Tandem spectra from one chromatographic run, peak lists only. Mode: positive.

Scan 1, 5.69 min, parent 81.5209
79.0468, 999; 79.0592, 527; 79.1637, 583

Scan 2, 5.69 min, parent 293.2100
95.0508, 291; 97.0345, 331; 97.0639, 336; 120.0855, 301; 158.1004, 301; 166.1300, 311; 172.9214, 266; 175.1373, 296; 229.1953, 276; 233.0668, 296; 233.1975, 286; 271.1591, 361; 275.2086, 276; 293.2110, 999

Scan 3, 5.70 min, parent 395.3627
99.0780, 61; 179.0781, 62; 197.2030, 320; 198.1801, 62; 198.2070, 66; 199.1840, 87; 223.1330, 67; 355.1592, 63; 357.1449, 148; 377.3515, 385; 378.3567, 182; 385.2079, 71; 393.2469, 72; 395.3652, 999

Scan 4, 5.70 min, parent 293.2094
80.0550, 410; 121.1038, 455; 133.1000, 462; 159.1180, 388; 173.1306, 380; 177.1268, 432; 214.1055, 440; 214.9479, 410; 220.1701, 447; 223.0647, 477; 233.1820, 403; 259.1622, 567; 275.1998, 753; 293.2109, 999

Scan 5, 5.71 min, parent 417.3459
123.1183, 131; 129.0647, 138; 163.1218, 127; 177.1259, 133; 282.0881, 135; 299.1313, 173; 357.1433, 129; 359.1904, 133; 397.2453, 144; 397.2929, 151; 407.6537, 155; 415.1214, 133; 415.2692, 273; 417.3459, 999

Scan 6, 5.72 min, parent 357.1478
83.0871, 195; 133.0953, 243; 142.9437, 199; 161.0995, 181; 167.0853, 229; 255.0835, 240; 282.2817, 199; 317.2056, 217; 337.1793, 269; 339.3645, 214; 346.2218, 195; 355.1532, 512; 355.2001, 649; 357.1462, 999

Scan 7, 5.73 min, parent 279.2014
107.0903, 373; 119.0813, 265; 135.1222, 259; 151.0608, 254; 161.1324, 259; 164.1527, 335; 165.1205, 254; 179.1046, 416; 219.1733, 637; 220.1796, 535; 221.2313, 340; 259.1203, 248; 263.2081, 243; 279.1999, 999

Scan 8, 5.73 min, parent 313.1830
81.0713, 316; 91.0620, 386; 107.0553, 306; 107.0883, 335; 149.0607, 999; 177.0225, 306; 187.1160, 283; 203.1283, 335; 212.0717, 302; 278.1839, 339; 293.2173, 537; 294.2198, 349; 295.2278, 547; 296.2936, 269

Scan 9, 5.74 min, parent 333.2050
125.0928, 344; 149.0957, 295; 151.1146, 311; 151.1464, 354; 203.1737, 317; 253.2129, 924; 260.1593, 328; 271.2031, 295; 291.0662, 295; 307.1526, 333; 309.1824, 301; 315.1636, 403; 325.7071, 317; 333.2051, 999

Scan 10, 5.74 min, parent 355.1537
91.0577, 156; 99.1216, 159; 142.9385, 207; 155.1413, 193; 159.0095, 180; 175.0765, 144; 209.0684, 197; 249.1524, 161; 328.1486, 144; 331.1911, 149; 331.3018, 197; 339.1522, 149; 353.2259, 183; 355.1538, 999

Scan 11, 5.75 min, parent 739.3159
139.0757, 103; 247.1772, 95; 340.0948, 88; 355.1480, 135; 375.2463, 93; 541.2232, 159; 702.4393, 88; 703.8921, 99; 719.4426, 88; 721.4166, 115; 735.3999, 108; 736.4997, 93; 737.4459, 210; 739.3116, 999

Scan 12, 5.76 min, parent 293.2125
105.0673, 268; 121.0995, 201; 135.1167, 234; 183.0980, 268; 213.8871, 180; 220.1730, 234; 229.1425, 230; 251.1197, 184; 274.1723, 230; 275.1593, 222; 275.2443, 201; 276.1035, 184; 291.1932, 389; 293.2115, 999

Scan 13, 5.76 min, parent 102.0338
79.0159, 230; 84.9608, 186; 88.0232, 999; 100.0331, 266

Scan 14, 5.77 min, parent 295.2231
123.0764, 446; 149.1250, 378; 179.0648, 582; 181.1588, 378; 200.2287, 417; 212.1501, 456; 223.0587, 398; 235.1677, 407; 237.2170, 456; 245.0448, 369; 258.1955, 591; 279.2338, 495; 284.9196, 495; 295.2259, 999

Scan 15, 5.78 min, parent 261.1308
164.0381, 181; 181.1293, 114; 201.1676, 124; 203.1374, 184; 222.1857, 181; 222.2065, 155; 228.0532, 152; 228.1163, 184; 228.1642, 212; 243.1574, 67; 245.2411, 143; 261.1306, 999

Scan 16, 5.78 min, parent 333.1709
107.0863, 573; 199.1375, 546; 217.0803, 527; 241.0640, 601; 249.1870, 527; 253.1517, 509; 253.2105, 999; 268.1130, 657; 277.2124, 537; 286.0158, 509; 293.1209, 546; 310.9103, 481; 315.1602, 537; 331.1912, 500

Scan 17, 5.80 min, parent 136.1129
93.0685, 193; 116.9696, 165; 136.1128, 999

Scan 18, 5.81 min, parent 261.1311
82.0239, 178; 95.0857, 178; 105.0367, 172; 157.0135, 97; 178.0435, 147; 200.8713, 147; 222.1560, 125; 222.1827, 206; 228.1671, 418; 237.1648, 159; 245.0759, 134; 259.1429, 81; 261.1316, 999

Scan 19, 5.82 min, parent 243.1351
109.0664, 125; 109.1038, 167; 121.1039, 135; 129.0919, 138; 153.0661, 95; 195.9265, 90; 197.1905, 106; 201.0830, 146; 203.1422, 270; 205.1931, 98; 210.1461, 188; 221.1546, 111; 225.1849, 130; 243.1366, 999

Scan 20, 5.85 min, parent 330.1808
177.0252, 42; 233.0908, 93; 277.2499, 44; 289.1548, 999; 289.2711, 32; 290.1548, 206; 307.1616, 82

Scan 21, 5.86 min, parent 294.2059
97.0676, 176; 121.1038, 163; 123.1139, 152; 137.1391, 152; 149.1346, 181; 173.1279, 155; 194.1670, 160; 197.1540, 202; 213.1832, 165; 213.9414, 173; 217.1969, 163; 255.2366, 312; 275.1970, 233; 294.2059, 999

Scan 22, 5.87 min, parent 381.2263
99.0799, 93; 132.9944, 90; 139.1484, 95; 147.1194, 98; 151.1171, 91; 211.1387, 95; 217.1975, 98; 226.2085, 113; 319.2045, 88; 320.3041, 118; 357.1497, 93; 379.2196, 103; 379.2484, 207; 381.2242, 999

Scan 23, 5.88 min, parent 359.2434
107.0801, 420; 125.0960, 646; 145.1106, 526; 171.1279, 373; 199.1392, 413; 212.8492, 406; 217.1447, 966; 245.0135, 519; 261.7251, 380; 269.2531, 473; 270.2451, 393; 296.2933, 639; 296.3256, 380; 297.2947, 999

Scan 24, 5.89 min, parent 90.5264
79.0166, 881; 88.0259, 999; 88.0706, 367; 88.1472, 309; 88.2313, 353

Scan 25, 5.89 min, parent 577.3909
144.0744, 66; 176.1102, 70; 181.1186, 104; 243.1294, 69; 257.8246, 70; 277.1361, 65; 297.1999, 70; 298.3469, 64; 316.1680, 83; 541.3467, 67; 554.3289, 75; 575.3223, 87; 575.3918, 114; 577.3903, 999

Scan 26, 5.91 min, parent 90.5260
79.0164, 468; 88.0225, 999; 88.5213, 477

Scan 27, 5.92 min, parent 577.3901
146.0880, 167; 168.0928, 167; 176.1155, 145; 223.0943, 147; 231.0987, 147; 233.1394, 151; 241.1535, 142; 277.1792, 287; 304.1570, 147; 325.2336, 149; 575.3082, 206; 575.3629, 224; 575.4062, 147; 577.3950, 999

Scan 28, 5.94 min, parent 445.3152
123.0433, 74; 123.0852, 84; 151.1147, 74; 332.1843, 78; 349.1240, 77; 379.2587, 76; 388.1940, 74; 399.1754, 78; 412.2514, 74; 426.2198, 86; 443.2503, 94; 443.2825, 101; 443.3191, 77; 445.3136, 999

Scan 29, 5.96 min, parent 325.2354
133.0839, 308; 165.0669, 292; 170.0725, 297; 175.1475, 324; 216.0317, 297; 227.0984, 319; 229.0972, 324; 233.0339, 535; 243.2132, 292; 251.0649, 302; 251.1101, 335; 264.1552, 427; 279.1049, 481; 325.2347, 999

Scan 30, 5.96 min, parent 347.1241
93.0704, 230; 147.1170, 339; 159.0249, 248; 159.1152, 235; 179.0754, 261; 181.1293, 230; 205.1131, 235; 209.0424, 221; 214.1636, 235; 289.1616, 226; 291.2667, 217; 298.1510, 295; 326.1470, 217; 347.1259, 999

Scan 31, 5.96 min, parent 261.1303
82.0275, 185; 119.0777, 88; 203.1347, 194; 219.0964, 213; 220.0844, 166; 221.1396, 273; 222.1797, 278; 251.1448, 282; 255.1536, 259; 261.1313, 999

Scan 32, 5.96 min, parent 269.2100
98.9809, 380; 109.1141, 396; 141.1251, 264; 142.1269, 309; 161.0920, 320; 183.1324, 289; 215.1784, 284; 217.1887, 279; 223.2094, 335; 235.2256, 284; 241.1072, 279; 247.1021, 401; 253.2102, 264; 269.2068, 999

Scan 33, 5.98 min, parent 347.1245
91.0520, 416; 99.0780, 342; 129.0534, 429; 165.0030, 342; 171.0992, 422; 185.0989, 342; 203.1086, 362; 216.1517, 355; 285.1279, 456; 305.2339, 382; 309.6832, 329; 331.1367, 329; 345.2197, 597; 347.1229, 999

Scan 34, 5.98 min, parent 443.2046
142.9390, 117; 146.0928, 38; 178.1152, 41; 189.0852, 43; 263.1243, 36; 291.1988, 37; 293.2162, 37; 309.2911, 37; 344.1476, 44; 363.2466, 72; 363.3142, 41; 364.2511, 51; 379.2354, 41; 443.2052, 999

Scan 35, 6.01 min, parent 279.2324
83.0564, 527; 93.0685, 449; 95.0841, 905; 107.0822, 504; 109.1017, 999; 110.1018, 464; 119.0864, 724; 121.1017, 582; 123.1139, 464; 139.0804, 598; 153.0956, 527; 187.1501, 574; 195.1351, 952; 209.1535, 763

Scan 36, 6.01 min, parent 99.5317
88.0239, 753; 90.5268, 999; 99.5322, 323

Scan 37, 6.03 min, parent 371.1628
125.1027, 121; 165.1258, 105; 171.1045, 98; 175.1082, 105; 204.8768, 125; 245.0729, 98; 277.8026, 105; 279.2302, 105; 328.1918, 140; 329.1978, 118; 346.2444, 112; 363.1589, 107; 369.2383, 198; 371.1629, 999

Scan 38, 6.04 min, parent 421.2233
202.1229, 230; 221.1931, 167; 224.1331, 150; 261.0882, 155; 331.1333, 147; 335.1363, 153; 339.1617, 164; 340.1830, 153; 341.2645, 999; 342.2654, 343; 376.1568, 193; 419.1333, 155; 419.2189, 144; 419.2758, 271

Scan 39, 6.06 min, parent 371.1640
163.1101, 151; 189.1226, 141; 205.1219, 155; 227.0626, 146; 300.1374, 165; 308.8470, 167; 328.1940, 225; 330.1780, 162; 340.1647, 146; 346.2096, 139; 350.7139, 165; 353.2734, 362; 369.1518, 188; 371.1624, 999

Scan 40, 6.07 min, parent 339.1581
81.0714, 66; 119.0842, 53; 142.9400, 172; 160.9431, 47; 171.0993, 67; 197.1178, 55; 291.1513, 57; 292.2084, 45; 296.2964, 94; 318.1849, 59; 322.3448, 47; 337.1040, 112; 337.2375, 56; 339.1592, 999

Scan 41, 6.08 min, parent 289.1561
89.0595, 63; 97.0971, 177; 117.9770, 228; 187.1407, 43; 218.1107, 248; 233.0921, 322; 251.0250, 224; 265.0487, 307; 267.1199, 150; 270.1470, 248; 273.0858, 157; 280.1427, 232; 287.2018, 153; 289.1549, 999

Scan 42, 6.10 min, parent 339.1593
110.1016, 80; 137.1227, 99; 142.9380, 377; 167.1033, 76; 173.0964, 79; 193.1587, 83; 236.1512, 102; 241.0668, 79; 270.1991, 82; 276.2024, 93; 319.2754, 79; 321.2093, 96; 337.2027, 111; 339.1572, 999

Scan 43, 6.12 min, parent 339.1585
100.0868, 120; 142.9386, 359; 160.9505, 104; 255.1026, 113; 275.2015, 110; 299.1104, 106; 308.7241, 113; 317.8048, 97; 321.1558, 106; 322.2374, 103; 323.1454, 140; 337.2048, 210; 337.3255, 99; 339.1603, 999

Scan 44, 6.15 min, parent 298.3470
100.0749, 117; 111.0853, 93; 117.0966, 93; 143.1060, 80; 167.0801, 86; 186.2181, 101; 187.1541, 103; 207.1933, 86; 209.1849, 91; 231.0925, 89; 236.0992, 100; 279.2737, 98; 282.2744, 191; 298.3465, 999

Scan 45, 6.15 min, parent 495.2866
133.0861, 92; 177.1099, 88; 227.2016, 119; 281.1126, 91; 321.1308, 88; 351.1495, 91; 356.1647, 106; 391.2228, 105; 424.2208, 105; 459.1217, 92; 459.4757, 99; 492.9529, 99; 493.3140, 311; 495.2874, 999

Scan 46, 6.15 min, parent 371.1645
100.1127, 261; 115.0809, 220; 122.1023, 303; 126.0973, 270; 170.1502, 299; 221.0922, 224; 241.1101, 270; 295.2096, 224; 310.3087, 232; 311.3188, 265; 353.2662, 464; 369.1737, 299; 369.2993, 357; 371.1617, 999

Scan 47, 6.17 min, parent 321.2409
83.0889, 107; 135.0771, 77; 139.0826, 89; 153.0904, 102; 181.1567, 114; 217.1914, 97; 234.9324, 105; 259.2067, 104; 263.0789, 75; 264.2357, 70; 292.2080, 111; 304.2365, 75; 312.2202, 107; 321.2440, 999

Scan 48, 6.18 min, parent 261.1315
93.9826, 134; 117.0901, 150; 166.9952, 111; 167.1495, 155; 187.1486, 134; 194.1141, 90; 195.0330, 95; 200.9246, 111; 203.1396, 127; 227.1191, 138; 229.1753, 120; 245.2238, 99; 255.0707, 81; 261.1313, 999

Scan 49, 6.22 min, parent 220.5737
90.9741, 258; 105.0336, 999; 106.0364, 268; 109.0662, 234; 160.9927, 609; 161.0974, 648; 175.1080, 239; 190.1885, 380; 197.1120, 317; 200.0568, 590; 204.1447, 244; 204.1606, 375; 209.0645, 779; 210.0910, 424

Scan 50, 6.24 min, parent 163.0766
91.0519, 61; 102.9684, 57; 105.0354, 474; 105.1264, 29; 106.0357, 106; 144.9883, 42; 163.0765, 999

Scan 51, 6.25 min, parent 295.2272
93.0682, 179; 109.0995, 285; 139.1296, 213; 151.0695, 164; 151.1440, 210; 160.9935, 191; 179.1429, 285; 206.0262, 170; 231.2103, 164; 232.2133, 194; 254.2609, 228; 259.2081, 203; 277.2178, 999; 278.2136, 185

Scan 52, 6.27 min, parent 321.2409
97.1038, 199; 125.0981, 192; 153.0485, 225; 170.0853, 165; 204.1535, 225; 205.1187, 165; 262.1758, 205; 269.1303, 241; 281.2430, 175; 282.2382, 189; 286.1804, 212; 287.1947, 162; 319.2006, 175; 321.2390, 999

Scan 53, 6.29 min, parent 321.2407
95.0855, 679; 111.1104, 692; 135.1164, 692; 163.1418, 999; 179.0644, 564; 245.2259, 641; 263.2346, 692; 263.2757, 807; 275.2108, 577; 281.2714, 781; 299.1548, 641; 303.2225, 679; 319.1701, 615; 319.2324, 538

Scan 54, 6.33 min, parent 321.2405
91.0502, 102; 143.1301, 116; 147.1267, 94; 173.1333, 111; 179.1794, 96; 197.0145, 83; 217.0862, 96; 232.0771, 141; 245.0760, 82; 277.3484, 87; 280.8528, 87; 303.2277, 100; 315.0721, 109; 321.2416, 999

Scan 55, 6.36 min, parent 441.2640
93.0666, 133; 95.0508, 122; 121.0622, 112; 149.0788, 110; 151.1123, 116; 169.1032, 110; 227.1944, 133; 271.1521, 110; 308.3003, 214; 351.7169, 133; 390.8689, 116; 419.2268, 112; 422.2763, 110; 441.2652, 999

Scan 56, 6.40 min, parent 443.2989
86.1038, 27; 95.0838, 31; 130.9778, 27; 134.0938, 28; 137.1088, 28; 211.0933, 26; 227.0804, 25; 314.0625, 30; 401.1792, 31; 403.2295, 42; 441.2637, 121; 441.3199, 36; 441.7578, 49; 443.2993, 999

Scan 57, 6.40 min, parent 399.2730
175.1476, 45; 189.0760, 41; 199.0954, 36; 211.0991, 46; 213.0932, 44; 227.0775, 43; 281.1129, 35; 283.8591, 55; 347.7012, 38; 360.1499, 40; 397.2350, 138; 397.2852, 43; 397.7397, 38; 399.2713, 999

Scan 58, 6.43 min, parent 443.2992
99.0423, 91; 102.0698, 91; 111.0791, 87; 111.1190, 91; 187.1516, 88; 207.1476, 87; 217.0802, 90; 349.3025, 95; 355.2116, 93; 419.2228, 101; 441.2635, 231; 441.3187, 175; 441.7660, 178; 443.3011, 999

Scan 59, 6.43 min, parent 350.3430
95.0838, 53; 98.1097, 50; 123.1158, 55; 124.0431, 63; 150.1328, 56; 151.1539, 67; 168.1392, 53; 182.1566, 53; 209.1403, 61; 222.7913, 55; 247.0896, 59; 321.3124, 112; 328.1774, 58; 350.3413, 999

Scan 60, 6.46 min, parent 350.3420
85.0984, 55; 94.0734, 57; 111.1187, 54; 125.1427, 51; 135.0357, 54; 149.0253, 56; 162.9489, 50; 165.1283, 57; 224.1955, 56; 263.2341, 51; 293.0663, 50; 293.2026, 58; 320.7139, 54; 350.3403, 999

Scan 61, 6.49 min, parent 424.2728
133.0846, 77; 155.0996, 20; 199.1149, 22; 322.3375, 18; 324.3264, 97; 340.2121, 21; 366.9192, 21; 383.1777, 33; 385.1759, 34; 417.7000, 22; 422.0840, 19; 422.2661, 21; 422.2956, 32; 424.2736, 999

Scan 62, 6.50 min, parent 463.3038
142.0660, 21; 195.0943, 24; 210.1199, 22; 326.1901, 23; 337.1609, 23; 345.2634, 20; 351.2019, 22; 357.2210, 22; 377.1960, 48; 419.2405, 24; 432.2933, 21; 443.2738, 22; 460.7809, 20; 463.3032, 999

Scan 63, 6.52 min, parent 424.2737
82.0239, 22; 144.0122, 41; 187.1705, 23; 261.1425, 23; 324.3262, 102; 329.1838, 25; 383.1827, 54; 384.1960, 23; 385.1841, 39; 402.7897, 27; 415.7010, 23; 422.2933, 25; 422.3720, 32; 424.2720, 999

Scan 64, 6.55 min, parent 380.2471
85.1039, 59; 89.0614, 64; 113.1360, 41; 124.0785, 59; 133.0839, 46; 135.1120, 41; 144.0768, 55; 144.1341, 41; 280.1792, 41; 303.1962, 45; 304.2715, 45; 311.1208, 41; 329.1731, 53; 380.2451, 999

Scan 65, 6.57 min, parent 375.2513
161.0667, 49; 249.1081, 59; 259.1812, 39; 269.1761, 32; 271.1323, 43; 305.1628, 33; 319.2328, 38; 337.2487, 40; 339.6799, 43; 356.1948, 38; 364.7304, 33; 373.2017, 36; 373.2672, 32; 375.2506, 999

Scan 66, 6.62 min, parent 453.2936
89.0613, 128; 147.0807, 151; 295.2302, 128; 362.2110, 128; 369.1948, 117; 382.7235, 171; 385.1901, 191; 420.2582, 133; 429.2985, 124; 433.2041, 122; 435.2984, 133; 451.2711, 218; 451.7614, 122; 453.2927, 999

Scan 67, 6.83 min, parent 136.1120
93.0666, 30; 136.1125, 999

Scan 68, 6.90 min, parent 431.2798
111.0392, 64; 121.0950, 63; 159.1176, 60; 221.1454, 63; 240.2024, 68; 243.1633, 67; 293.1240, 61; 311.2920, 74; 320.3039, 58; 345.1672, 64; 391.1008, 64; 429.3180, 198; 429.3891, 67; 431.2786, 999

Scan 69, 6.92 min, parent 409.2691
141.9704, 113; 155.0991, 113; 155.1759, 106; 161.1325, 111; 169.1187, 102; 212.1907, 96; 261.0655, 100; 335.2127, 117; 343.2232, 133; 355.2229, 104; 361.3293, 100; 367.1893, 187; 407.3187, 98; 409.2645, 999

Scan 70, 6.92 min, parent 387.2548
97.0990, 84; 102.0537, 118; 123.1227, 94; 246.1957, 79; 293.1140, 87; 293.2129, 79; 322.2412, 93; 365.2211, 98; 375.6820, 98; 380.2903, 94; 384.7286, 89; 385.1927, 94; 385.2927, 550; 387.2539, 999

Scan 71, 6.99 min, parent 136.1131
119.0841, 89; 136.1123, 999

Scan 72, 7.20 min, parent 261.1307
100.0769, 64; 105.0774, 71; 124.0807, 90; 163.0759, 100; 261.1323, 999

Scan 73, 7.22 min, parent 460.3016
105.0081, 68; 124.0830, 82; 153.0881, 80; 198.1418, 62; 226.9515, 63; 278.1542, 71; 296.2469, 65; 308.1791, 87; 336.9092, 66; 384.2905, 64; 441.3361, 66; 457.3507, 145; 458.3531, 81; 460.3012, 999

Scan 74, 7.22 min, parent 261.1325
116.0545, 126; 146.1193, 99; 161.0971, 74; 161.2057, 54; 211.0673, 83; 233.2640, 80; 261.1330, 999

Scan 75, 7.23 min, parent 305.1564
107.0657, 247; 116.9826, 268; 131.0848, 171; 135.1213, 217; 175.0817, 251; 193.0842, 146; 243.2101, 188; 261.2360, 142; 263.1631, 230; 263.1986, 67; 292.6849, 209; 305.1578, 999

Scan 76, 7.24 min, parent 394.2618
99.0502, 23; 109.1037, 28; 133.0839, 50; 145.1059, 24; 155.0991, 32; 227.0475, 25; 322.2222, 28; 324.2701, 23; 328.2531, 24; 328.8555, 34; 353.1741, 33; 377.3310, 28; 391.7547, 26; 394.2611, 999

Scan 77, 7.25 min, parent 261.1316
185.0177, 80; 203.1370, 78; 222.1946, 26; 231.1109, 101; 244.1359, 66; 261.1300, 999

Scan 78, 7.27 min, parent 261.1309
100.9728, 170; 203.1469, 141; 221.1455, 109; 222.1826, 187; 261.1314, 999

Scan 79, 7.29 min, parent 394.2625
119.0842, 117; 125.0559, 135; 193.0925, 140; 269.0457, 135; 293.0356, 149; 324.2019, 129; 327.1650, 143; 353.2749, 155; 355.2566, 123; 359.2552, 137; 364.1341, 163; 391.7704, 132; 392.3182, 152; 394.2596, 999

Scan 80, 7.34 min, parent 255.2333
91.0539, 412; 95.0859, 269; 99.0799, 241; 102.0918, 249; 111.0875, 465; 111.1148, 245; 127.1465, 245; 139.1112, 375; 157.1244, 269; 171.1425, 481; 185.1449, 249; 191.9898, 469; 232.1740, 257; 237.2215, 999

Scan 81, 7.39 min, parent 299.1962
97.0697, 211; 151.1515, 152; 156.9861, 118; 185.0773, 120; 220.2204, 137; 238.2235, 96; 252.8732, 123; 259.1751, 96; 271.2375, 130; 282.1383, 120; 283.2660, 96; 287.1784, 118; 297.2516, 88; 299.1959, 999

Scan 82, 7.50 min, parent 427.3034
131.0938, 51; 188.9992, 43; 225.1709, 40; 227.1222, 37; 267.2043, 36; 284.2714, 35; 289.1442, 35; 384.1988, 109; 385.1952, 56; 391.3369, 37; 405.2739, 38; 407.3600, 37; 425.3521, 42; 427.3034, 999

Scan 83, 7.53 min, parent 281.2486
97.1206, 515; 100.8949, 447; 109.1051, 779; 128.1069, 560; 151.1113, 545; 165.1305, 416; 167.1445, 522; 183.1679, 409; 195.0526, 492; 207.1762, 681; 237.2230, 409; 247.2303, 416; 263.2376, 999; 264.2412, 447

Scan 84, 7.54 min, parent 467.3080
135.1050, 41; 239.2473, 45; 282.2818, 37; 283.2590, 37; 313.2746, 36; 331.2598, 42; 379.3787, 35; 398.2334, 37; 450.3497, 41; 458.0990, 40; 463.4005, 48; 465.2531, 35; 465.3259, 54; 467.3085, 999

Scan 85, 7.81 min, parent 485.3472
133.0909, 144; 145.1083, 74; 149.0983, 79; 205.1977, 95; 213.1175, 91; 217.1917, 80; 231.1197, 89; 313.2805, 177; 369.8149, 74; 425.3408, 126; 426.3427, 96; 467.3464, 76; 481.2898, 78; 485.3460, 999

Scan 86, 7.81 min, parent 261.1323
155.0025, 82; 156.9911, 96; 222.1768, 74; 261.1313, 999

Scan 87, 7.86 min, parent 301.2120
110.1038, 97; 154.0820, 69; 233.0816, 66; 239.2411, 95; 240.2399, 114; 243.2069, 105; 257.2432, 76; 258.2452, 141; 259.2453, 91; 266.1448, 88; 273.1284, 85; 276.2686, 72; 299.1517, 86; 301.2094, 999

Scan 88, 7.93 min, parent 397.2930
87.0092, 62; 93.0685, 69; 95.0857, 68; 113.0617, 66; 125.0664, 62; 143.0691, 89; 239.2376, 95; 351.3439, 62; 362.3136, 80; 395.2171, 92; 395.2764, 70; 395.3103, 66; 395.3674, 74; 397.2944, 999

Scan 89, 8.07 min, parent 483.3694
90.9761, 129; 120.0919, 126; 171.0989, 147; 178.9183, 205; 201.1422, 147; 210.1258, 150; 218.1489, 174; 227.1314, 218; 415.3282, 137; 438.3643, 137; 451.2922, 137; 462.2917, 139; 481.3506, 999; 483.3687, 613

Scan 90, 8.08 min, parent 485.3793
143.1061, 67; 158.9646, 83; 171.1044, 62; 209.1172, 92; 216.9248, 57; 247.2303, 63; 250.1523, 58; 301.1447, 58; 309.2805, 60; 324.2377, 71; 347.6566, 63; 482.3729, 133; 483.3696, 262; 485.3777, 999

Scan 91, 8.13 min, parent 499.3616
150.1280, 45; 158.9618, 54; 226.9497, 58; 297.2309, 41; 365.9937, 48; 369.0498, 46; 381.2574, 44; 381.2846, 65; 406.3087, 41; 465.7601, 45; 482.3936, 51; 496.8234, 65; 497.3540, 120; 499.3626, 999

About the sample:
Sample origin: Homo sapiens
Instrument: maXis
Extract: ethanol-water (1:1)
Time: 4 months after first collection (Time2)
Material: phone surface swab
Method: maXis Impact, ESI positive
Title: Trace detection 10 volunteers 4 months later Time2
